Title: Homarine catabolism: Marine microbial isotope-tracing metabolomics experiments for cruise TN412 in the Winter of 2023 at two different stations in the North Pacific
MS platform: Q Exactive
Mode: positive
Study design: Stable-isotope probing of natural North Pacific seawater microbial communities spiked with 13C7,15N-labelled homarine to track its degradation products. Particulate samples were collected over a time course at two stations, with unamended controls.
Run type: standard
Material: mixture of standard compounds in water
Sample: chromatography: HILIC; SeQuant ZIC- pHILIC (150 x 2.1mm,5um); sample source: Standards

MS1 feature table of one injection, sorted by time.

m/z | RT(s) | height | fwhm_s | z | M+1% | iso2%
341.174 | 557 | 1.9e5 | 11 | - | - | -
445.165 | 557 | 1.9e5 | 11 | 1 | 19 | -
174.050 | 557 | 1.4e5 | 10 | - | - | -
233.075 | 557 | 1.2e5 | 9 | - | - | -
425.125 | 557 | 1.2e5 | 13 | - | - | -
232.041 | 557 | 1.1e5 | 11 | - | - | -
192.088 | 557 | 6.2e4 | 11 | - | - | -
67.055 | 557 | 5.8e4 | 52 | - | - | -
217.107 | 557 | 4.4e4 | 11 | - | - | -
234.109 | 558 | 1.3e5 | 11 | - | - | -
94.547 | 558 | 7.2e4 | 8 | - | - | -
171.065 | 558 | 6.3e4 | 13 | - | - | -
420.187 | 559 | 1.6e5 | 8 | - | - | -
438.120 | 559 | 1.3e5 | 9 | - | - | -
509.146 | 559 | 1.1e5 | 5 | - | - | -
112.076 | 559 | 7.4e4 | 12 | - | - | -
100.040 | 559 | 6.8e4 | 14 | - | - | -
193.134 | 559 | 5.3e4 | 11 | - | - | -
132.102 | 559 | 5.2e4 | 14 | - | - | -
275.135 | 559 | 5.1e4 | 8 | - | - | -
337.169 | 559 | 4.6e4 | 7 | - | - | -
349.161 | 559 | 4.1e4 | 10 | - | - | -
114.128 | 559 | 3.7e4 | 9 | - | - | -
131.084 | 560 | 1.4e5 | 10 | - | - | -
211.058 | 560 | 5.6e4 | 9 | - | - | -
130.473 | 560 | 3.1e4 | 5 | - | - | -
103.039 | 561 | 5.3e4 | 14 | - | - | -
214.043 | 561 | 4.8e4 | 10 | - | - | -
290.269 | 561 | 4.0e4 | 42 | - | - | -
234.134 | 561 | 3.4e4 | 19 | - | - | -
338.056 | 561 | 3.1e4 | 17 | - | - | -
199.181 | 561 | 2.8e4 | 10 | - | - | -
138.103 | 561 | 2.7e4 | 14 | - | - | -
336.165 | 562 | 2.3e5 | 14 | - | - | -
189.076 | 562 | 1.8e5 | 18 | - | - | -
280.176 | 563 | 1.8e5 | 12 | - | - | -
89.080 | 563 | 3.7e4 | 13 | - | - | -
167.068 | 563 | 2.8e4 | 6 | - | - | -
144.102 | 564 | 2.3e5 | 15 | - | - | -
122.081 | 564 | 5.5e4 | 11 | - | - | -
